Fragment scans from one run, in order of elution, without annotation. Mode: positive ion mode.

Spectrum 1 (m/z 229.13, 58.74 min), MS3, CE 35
peak_mz | 187.126 | 201.044 | 211.103 | 213.602
I(rel) | 10 | 100 | 9 | 4

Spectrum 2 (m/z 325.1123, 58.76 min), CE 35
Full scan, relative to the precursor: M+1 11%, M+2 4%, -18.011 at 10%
peak_mz | 162.938 | 247.086 | 252.957 | 259.104 | 268.159 | 269.163 | 270.997 | 288.269 | 288.888 | 307.106
I(rel) | 10 | 3 | 7 | 10 | 85 | 46 | 18 | 14 | 100 | 25

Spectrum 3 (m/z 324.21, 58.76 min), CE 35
peak_mz | 212.053 | 268.125
I(rel) | 5 | 100

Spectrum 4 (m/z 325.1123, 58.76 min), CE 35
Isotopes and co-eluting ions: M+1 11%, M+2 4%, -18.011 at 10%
peak_mz | 126.927 | 145.854 | 193.941 | 200.137 | 215.059 | 233.070 | 236.066 | 254.096 | 259.270 | 268.156 | 269.156 | 270.192 | 272.052 | 289.929 | 296.040 | 298.205 | 308.189 | 309.329
I(rel) | 6 | 6 | 5 | 4 | 7 | 6 | 37 | 14 | 8 | 27 | 100 | 20 | 26 | 95 | 5 | 11 | 41 | 13

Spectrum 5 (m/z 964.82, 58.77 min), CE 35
peak_mz | 620.008 | 805.867 | 889.536
I(rel) | 31 | 100 | 73

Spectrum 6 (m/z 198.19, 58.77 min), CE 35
peak_mz | 68.896 | 80.906 | 83.005 | 84.872 | 92.997 | 94.958 | 97.060 | 99.984 | 107.070 | 108.990 | 110.933 | 114.152 | 121.066 | 125.084 | 156.959 | 163.071 | 179.960 | 183.036
I(rel) | 18 | 14 | 45 | 8 | 33 | 27 | 40 | 30 | 25 | 8 | 31 | 16 | 29 | 13 | 20 | 19 | 100 | 9

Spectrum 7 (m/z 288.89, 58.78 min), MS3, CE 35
peak_mz | 227.874 | 271.206
I(rel) | 100 | 32

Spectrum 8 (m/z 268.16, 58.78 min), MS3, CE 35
peak_mz | 212.144 | 252.244
I(rel) | 100 | 11

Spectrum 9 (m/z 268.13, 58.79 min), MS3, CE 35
peak_mz | 212.066 | 252.203
I(rel) | 100 | 7

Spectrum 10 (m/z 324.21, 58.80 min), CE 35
peak_mz | 212.176 | 268.214
I(rel) | 3 | 100

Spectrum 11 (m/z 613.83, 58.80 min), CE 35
peak_mz | 348.330 | 420.462 | 433.309 | 437.236 | 449.163 | 450.377 | 467.334 | 468.382 | 510.506 | 523.466 | 564.088 | 568.237 | 577.072 | 586.288 | 593.183 | 595.255 | 595.875 | 600.805
I(rel) | 12 | 62 | 12 | 13 | 19 | 74 | 43 | 51 | 14 | 18 | 29 | 12 | 20 | 19 | 22 | 100 | 19 | 26

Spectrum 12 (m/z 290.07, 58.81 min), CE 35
peak_mz | 200.020 | 272.988 | 281.070
I(rel) | 100 | 3 | 11

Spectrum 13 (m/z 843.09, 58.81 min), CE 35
peak_mz | 373.723 | 443.717 | 580.452 | 602.591 | 662.537 | 709.955 | 764.257 | 774.243 | 807.101 | 825.088 | 825.896
I(rel) | 19 | 23 | 15 | 15 | 10 | 36 | 12 | 25 | 24 | 100 | 38

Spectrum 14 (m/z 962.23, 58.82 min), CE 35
peak_mz | 264.248 | 446.171 | 586.482 | 746.566 | 803.363 | 903.725
I(rel) | 67 | 28 | 100 | 28 | 42 | 67

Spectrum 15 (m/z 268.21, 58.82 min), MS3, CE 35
peak_mz | 212.014 | 252.128
I(rel) | 100 | 5

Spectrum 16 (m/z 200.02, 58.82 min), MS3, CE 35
peak_mz | 144.125 | 146.080 | 155.020 | 161.114 | 170.061 | 182.017 | 191.092
I(rel) | 4 | 6 | 51 | 3 | 24 | 11 | 100

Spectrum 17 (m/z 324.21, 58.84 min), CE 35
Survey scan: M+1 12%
peak_mz | 268.128
I(rel) | 100

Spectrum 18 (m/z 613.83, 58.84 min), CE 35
peak_mz | 346.236 | 350.319 | 420.398 | 438.229 | 442.080 | 442.690 | 450.366 | 452.170 | 464.040 | 468.262 | 500.169 | 522.232 | 553.406 | 555.187 | 557.052 | 592.746 | 595.103 | 596.593
I(rel) | 10 | 34 | 18 | 20 | 25 | 24 | 44 | 14 | 14 | 51 | 12 | 36 | 13 | 14 | 16 | 18 | 100 | 29

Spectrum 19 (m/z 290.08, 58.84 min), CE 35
peak_mz | 191.010 | 200.052 | 272.127 | 281.065
I(rel) | 4 | 100 | 7 | 16

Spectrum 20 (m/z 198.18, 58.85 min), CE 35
peak_mz | 68.914 | 80.928 | 83.046 | 93.022 | 94.974 | 97.000 | 100.051 | 106.936 | 110.940 | 113.914 | 121.074 | 125.079 | 127.977 | 152.134 | 156.032 | 156.828 | 162.926 | 179.911
I(rel) | 13 | 14 | 24 | 35 | 16 | 51 | 28 | 24 | 13 | 9 | 24 | 13 | 14 | 12 | 10 | 14 | 27 | 100

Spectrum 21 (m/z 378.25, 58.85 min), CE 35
peak_mz | 126.903 | 144.963 | 169.103 | 180.831 | 220.960 | 244.943 | 271.839 | 287.978 | 293.168 | 296.096 | 325.970 | 331.109 | 341.073 | 342.187 | 357.288 | 359.082 | 360.107 | 361.046
I(rel) | 21 | 13 | 16 | 14 | 31 | 30 | 14 | 39 | 17 | 15 | 21 | 12 | 19 | 27 | 12 | 13 | 100 | 100

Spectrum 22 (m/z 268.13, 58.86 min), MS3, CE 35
peak_mz | 212.122 | 252.198
I(rel) | 100 | 7

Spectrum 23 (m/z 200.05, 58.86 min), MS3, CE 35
peak_mz | 145.975 | 155.042 | 160.950 | 169.942 | 182.078 | 191.007
I(rel) | 9 | 23 | 3 | 21 | 6 | 100

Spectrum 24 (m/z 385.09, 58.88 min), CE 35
peak_mz | 235.162 | 259.100 | 264.969 | 277.071 | 295.100 | 296.901 | 311.054 | 324.979 | 340.237 | 348.343 | 349.027 | 366.282 | 367.114
I(rel) | 4 | 6 | 6 | 25 | 58 | 10 | 6 | 41 | 5 | 4 | 28 | 14 | 100

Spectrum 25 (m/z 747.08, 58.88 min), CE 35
peak_mz | 283.148 | 489.301 | 521.197 | 608.705 | 635.983 | 652.195 | 674.487 | 685.556 | 688.643 | 716.542
I(rel) | 52 | 34 | 24 | 100 | 39 | 48 | 22 | 48 | 54 | 40

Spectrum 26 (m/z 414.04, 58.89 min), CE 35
peak_mz | 239.038 | 265.330 | 281.124 | 298.058 | 301.209 | 319.370 | 321.225 | 323.387 | 324.191 | 325.288 | 353.341 | 354.027 | 367.806 | 371.110 | 377.710 | 394.060 | 395.312 | 396.282
I(rel) | 7 | 12 | 8 | 14 | 16 | 12 | 8 | 32 | 88 | 11 | 9 | 8 | 21 | 7 | 14 | 9 | 100 | 63

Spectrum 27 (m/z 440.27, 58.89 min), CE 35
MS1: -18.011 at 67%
peak_mz | 166.830 | 202.049 | 226.905 | 227.962 | 252.016 | 263.248 | 291.066 | 313.031 | 321.309 | 349.788 | 369.271 | 374.369 | 395.875 | 404.964 | 409.296 | 420.028 | 422.186 | 423.307
I(rel) | 25 | 25 | 75 | 39 | 65 | 24 | 30 | 34 | 93 | 51 | 50 | 44 | 52 | 31 | 90 | 34 | 100 | 47

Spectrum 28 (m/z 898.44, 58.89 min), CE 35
peak_mz | 373.278 | 443.741 | 488.002 | 514.194 | 542.199 | 560.395 | 577.156 | 679.570 | 682.324 | 690.456 | 814.493 | 852.425 | 853.435 | 854.164 | 862.409 | 870.478 | 880.436 | 884.271
I(rel) | 19 | 16 | 13 | 13 | 8 | 100 | 60 | 19 | 11 | 43 | 18 | 11 | 10 | 15 | 13 | 21 | 26 | 12

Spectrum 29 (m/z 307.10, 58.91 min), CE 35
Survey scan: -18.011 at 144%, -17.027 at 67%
peak_mz | 98.995 | 130.974 | 145.036 | 189.065 | 219.115 | 229.039 | 240.930 | 243.114 | 253.247 | 263.031 | 264.944 | 271.154 | 277.008 | 289.030 | 298.188
I(rel) | 5 | 10 | 21 | 3 | 4 | 6 | 5 | 3 | 7 | 7 | 8 | 31 | 4 | 100 | 9

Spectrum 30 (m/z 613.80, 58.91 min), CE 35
peak_mz | 373.450 | 378.942 | 411.315 | 419.400 | 447.199 | 449.191 | 450.377 | 467.423 | 468.439 | 474.380 | 480.533 | 485.345 | 496.025 | 577.540 | 581.027 | 594.850 | 596.218 | 598.851
I(rel) | 16 | 10 | 24 | 12 | 20 | 15 | 100 | 49 | 40 | 32 | 21 | 21 | 27 | 16 | 25 | 24 | 43 | 36

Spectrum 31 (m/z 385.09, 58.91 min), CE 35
peak_mz | 223.152 | 241.102 | 259.044 | 277.026 | 294.935 | 296.976 | 307.139 | 325.077 | 349.096 | 366.960
I(rel) | 3 | 4 | 6 | 30 | 78 | 4 | 3 | 36 | 37 | 100

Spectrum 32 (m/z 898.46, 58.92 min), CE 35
peak_mz | 516.149 | 540.282 | 542.271 | 552.640 | 559.974 | 677.220 | 835.310 | 852.158 | 870.890
I(rel) | 97 | 43 | 12 | 10 | 22 | 26 | 9 | 18 | 100

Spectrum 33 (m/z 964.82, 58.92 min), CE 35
peak_mz | 603.596 | 655.508 | 693.447 | 811.605 | 881.105 | 925.601 | 937.619 | 952.958
I(rel) | 31 | 55 | 53 | 42 | 95 | 100 | 61 | 53

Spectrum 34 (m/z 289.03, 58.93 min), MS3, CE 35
peak_mz | 106.877 | 128.834 | 156.864 | 193.332 | 203.065 | 207.013 | 212.336 | 214.831 | 218.152 | 219.252 | 225.155 | 229.027 | 231.166 | 234.915 | 243.220 | 259.006 | 260.979 | 271.084
I(rel) | 14 | 13 | 11 | 20 | 24 | 5 | 9 | 7 | 11 | 5 | 44 | 25 | 18 | 9 | 9 | 16 | 58 | 100

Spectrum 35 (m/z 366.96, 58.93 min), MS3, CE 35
peak_mz | 237.274 | 264.896 | 276.851 | 280.834 | 300.916 | 306.884 | 308.333 | 313.195 | 319.371 | 325.585 | 331.271 | 337.009 | 339.319 | 348.099 | 349.011 | 365.234
I(rel) | 19 | 3 | 17 | 3 | 7 | 20 | 20 | 6 | 16 | 5 | 6 | 28 | 13 | 17 | 100 | 3

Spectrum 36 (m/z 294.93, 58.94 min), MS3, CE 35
peak_mz | 182.120 | 265.011 | 277.146
I(rel) | 53 | 24 | 100

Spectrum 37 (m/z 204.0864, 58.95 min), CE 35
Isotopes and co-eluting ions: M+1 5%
peak_mz | 95.920 | 113.872 | 125.977 | 137.983 | 144.018 | 149.972 | 156.045 | 167.903 | 186.036
I(rel) | 15 | 62 | 25 | 25 | 17 | 8 | 25 | 100 | 32

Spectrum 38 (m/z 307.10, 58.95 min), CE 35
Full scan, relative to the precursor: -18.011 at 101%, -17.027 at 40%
peak_mz | 127.064 | 145.088 | 163.077 | 179.883 | 184.902 | 195.189 | 228.945 | 234.885 | 241.154 | 242.958 | 253.153 | 261.013 | 263.108 | 271.168 | 279.258 | 289.029 | 290.160 | 298.952
I(rel) | 7 | 37 | 8 | 4 | 4 | 5 | 4 | 6 | 13 | 7 | 5 | 22 | 16 | 17 | 7 | 100 | 18 | 5

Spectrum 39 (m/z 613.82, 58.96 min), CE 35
peak_mz | 370.735 | 379.246 | 431.258 | 433.023 | 448.142 | 449.460 | 450.343 | 451.667 | 467.271 | 468.893 | 475.540 | 505.264 | 517.825 | 563.025 | 567.401 | 582.459 | 595.607 | 604.693
I(rel) | 19 | 33 | 46 | 27 | 21 | 28 | 32 | 100 | 79 | 42 | 42 | 20 | 32 | 43 | 23 | 26 | 44 | 63

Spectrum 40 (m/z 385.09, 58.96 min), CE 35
peak_mz | 258.296 | 259.064 | 264.889 | 268.201 | 277.075 | 281.207 | 295.030 | 306.878 | 311.165 | 324.938 | 330.718 | 337.106 | 348.997 | 366.414 | 367.102
I(rel) | 5 | 8 | 4 | 3 | 24 | 4 | 55 | 7 | 3 | 40 | 3 | 4 | 30 | 20 | 100

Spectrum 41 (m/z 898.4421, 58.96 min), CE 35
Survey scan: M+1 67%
peak_mz | 489.141 | 560.307 | 577.093 | 600.403 | 690.430 | 719.943 | 835.281 | 836.973 | 870.205
I(rel) | 52 | 52 | 100 | 29 | 50 | 88 | 69 | 89 | 67

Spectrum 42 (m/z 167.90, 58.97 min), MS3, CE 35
peak_mz | 93.968 | 98.134 | 108.013 | 109.976 | 125.919 | 127.136 | 138.027 | 139.981 | 150.016
I(rel) | 8 | 6 | 4 | 65 | 100 | 11 | 21 | 3 | 58

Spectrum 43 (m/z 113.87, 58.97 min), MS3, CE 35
peak_mz | 95.966
I(rel) | 100

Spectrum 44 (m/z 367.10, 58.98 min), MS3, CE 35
peak_mz | 269.173 | 277.192 | 306.784 | 311.316 | 319.038 | 336.908 | 339.385 | 348.233 | 349.155
I(rel) | 12 | 8 | 6 | 14 | 14 | 5 | 26 | 18 | 100

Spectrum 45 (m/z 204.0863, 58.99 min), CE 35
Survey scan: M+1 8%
peak_mz | 95.966 | 113.958 | 126.042 | 137.974 | 143.946 | 149.949 | 156.019 | 168.002 | 186.000
I(rel) | 19 | 65 | 26 | 38 | 16 | 8 | 19 | 100 | 37

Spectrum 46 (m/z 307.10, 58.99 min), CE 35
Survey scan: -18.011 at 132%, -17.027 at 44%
peak_mz | 126.887 | 145.044 | 175.187 | 181.104 | 189.007 | 198.850 | 200.157 | 217.786 | 228.903 | 243.190 | 247.199 | 253.040 | 260.994 | 265.236 | 271.118 | 275.782 | 289.007 | 290.057
I(rel) | 4 | 59 | 4 | 4 | 3 | 6 | 8 | 11 | 10 | 11 | 5 | 4 | 28 | 6 | 51 | 10 | 100 | 10

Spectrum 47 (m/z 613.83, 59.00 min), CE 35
peak_mz | 318.296 | 420.369 | 427.839 | 434.153 | 438.376 | 440.157 | 449.203 | 450.389 | 467.477 | 468.364 | 494.981 | 528.163 | 555.305 | 559.138 | 578.375 | 582.317 | 595.395 | 596.343
I(rel) | 16 | 23 | 15 | 17 | 17 | 16 | 27 | 100 | 41 | 66 | 15 | 12 | 16 | 17 | 13 | 19 | 84 | 19

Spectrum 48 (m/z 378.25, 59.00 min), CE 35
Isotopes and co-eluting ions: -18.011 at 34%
peak_mz | 127.115 | 161.132 | 167.028 | 169.075 | 175.227 | 197.930 | 203.116 | 207.169 | 222.010 | 258.126 | 288.193 | 289.088 | 332.395 | 342.412 | 348.310 | 354.876 | 360.105 | 361.110
I(rel) | 10 | 8 | 7 | 10 | 13 | 7 | 13 | 12 | 10 | 8 | 51 | 8 | 10 | 40 | 9 | 9 | 100 | 36

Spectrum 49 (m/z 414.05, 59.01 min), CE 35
peak_mz | 163.974 | 251.238 | 269.170 | 297.180 | 311.233 | 324.160 | 337.405 | 352.384 | 353.025 | 354.981 | 372.251 | 382.162 | 383.903 | 389.109 | 395.358 | 396.370 | 397.310 | 407.727
I(rel) | 15 | 10 | 15 | 21 | 17 | 100 | 12 | 24 | 31 | 19 | 18 | 10 | 18 | 15 | 76 | 61 | 14 | 19

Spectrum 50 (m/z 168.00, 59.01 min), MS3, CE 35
peak_mz | 109.963 | 122.143 | 125.937 | 126.966 | 137.885 | 150.001
I(rel) | 100 | 3 | 63 | 17 | 40 | 56

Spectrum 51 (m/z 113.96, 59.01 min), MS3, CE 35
peak_mz | 95.942
I(rel) | 100

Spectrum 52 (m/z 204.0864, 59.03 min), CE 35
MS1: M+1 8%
peak_mz | 95.856 | 96.926 | 113.902 | 125.926 | 138.004 | 143.929 | 150.031 | 156.040 | 161.998 | 167.934 | 186.010
I(rel) | 17 | 4 | 67 | 20 | 32 | 13 | 10 | 18 | 3 | 100 | 32

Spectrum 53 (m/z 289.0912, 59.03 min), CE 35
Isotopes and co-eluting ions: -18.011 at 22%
peak_mz | 109.128 | 127.020 | 145.002 | 162.870 | 180.130 | 181.040 | 200.157 | 210.998 | 223.027 | 225.135 | 229.118 | 235.080 | 241.128 | 243.119 | 253.033 | 261.248 | 271.118 | 280.292
I(rel) | 6 | 65 | 13 | 8 | 5 | 7 | 15 | 9 | 15 | 13 | 6 | 11 | 10 | 17 | 45 | 11 | 100 | 6

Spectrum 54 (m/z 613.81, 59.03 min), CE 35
peak_mz | 239.247 | 386.854 | 413.336 | 419.078 | 420.685 | 448.982 | 463.937 | 466.018 | 467.355 | 468.381 | 523.849 | 524.684 | 552.184 | 577.144 | 578.474 | 594.839 | 596.348 | 597.118
I(rel) | 20 | 18 | 34 | 27 | 36 | 28 | 18 | 16 | 85 | 100 | 23 | 25 | 19 | 20 | 31 | 36 | 52 | 16

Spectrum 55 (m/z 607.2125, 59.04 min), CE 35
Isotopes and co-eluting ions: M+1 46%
peak_mz | 395.439 | 406.287 | 410.324 | 411.322 | 435.493 | 449.877 | 458.071 | 488.529 | 515.843 | 539.049 | 556.926 | 559.196 | 562.148 | 566.245 | 571.162 | 576.752 | 577.636 | 589.551
I(rel) | 12 | 7 | 100 | 17 | 8 | 7 | 8 | 7 | 9 | 5 | 10 | 22 | 9 | 14 | 8 | 13 | 9 | 25

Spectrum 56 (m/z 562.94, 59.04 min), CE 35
peak_mz | 230.111 | 269.089 | 364.393 | 398.288 | 399.341 | 415.323 | 429.313 | 434.280 | 436.383 | 437.159 | 475.312 | 503.384 | 518.484 | 527.058 | 533.168 | 544.312 | 545.398 | 553.680
I(rel) | 18 | 13 | 15 | 12 | 11 | 12 | 16 | 17 | 17 | 13 | 27 | 37 | 11 | 10 | 34 | 75 | 100 | 39

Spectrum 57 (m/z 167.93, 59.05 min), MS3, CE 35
peak_mz | 110.067 | 124.044 | 125.953 | 127.049 | 138.024 | 139.763 | 149.978
I(rel) | 93 | 6 | 70 | 16 | 25 | 5 | 100

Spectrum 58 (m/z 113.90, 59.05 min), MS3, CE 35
peak_mz | 95.976
I(rel) | 100

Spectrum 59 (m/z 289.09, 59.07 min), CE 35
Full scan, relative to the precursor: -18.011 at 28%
peak_mz | 127.026 | 144.868 | 163.185 | 171.200 | 180.933 | 193.199 | 198.924 | 200.126 | 224.994 | 228.974 | 232.244 | 253.016 | 258.990 | 271.029
I(rel) | 70 | 5 | 4 | 7 | 7 | 11 | 6 | 16 | 5 | 9 | 3 | 41 | 10 | 100

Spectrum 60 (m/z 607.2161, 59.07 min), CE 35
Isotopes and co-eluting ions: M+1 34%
peak_mz | 343.339 | 373.206 | 410.293 | 411.268 | 424.456 | 430.120 | 437.396 | 444.445 | 516.990 | 532.803 | 533.486 | 559.103 | 563.374 | 572.052 | 577.356 | 578.452 | 588.437 | 589.343
I(rel) | 14 | 7 | 100 | 32 | 13 | 21 | 9 | 12 | 9 | 15 | 19 | 26 | 5 | 9 | 9 | 12 | 17 | 17

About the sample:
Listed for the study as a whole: food metagenome, blank sample
MS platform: LTQ-FT (Thermo Fisher Scientific)
This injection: food: Honey; organism: food metagenome
Project: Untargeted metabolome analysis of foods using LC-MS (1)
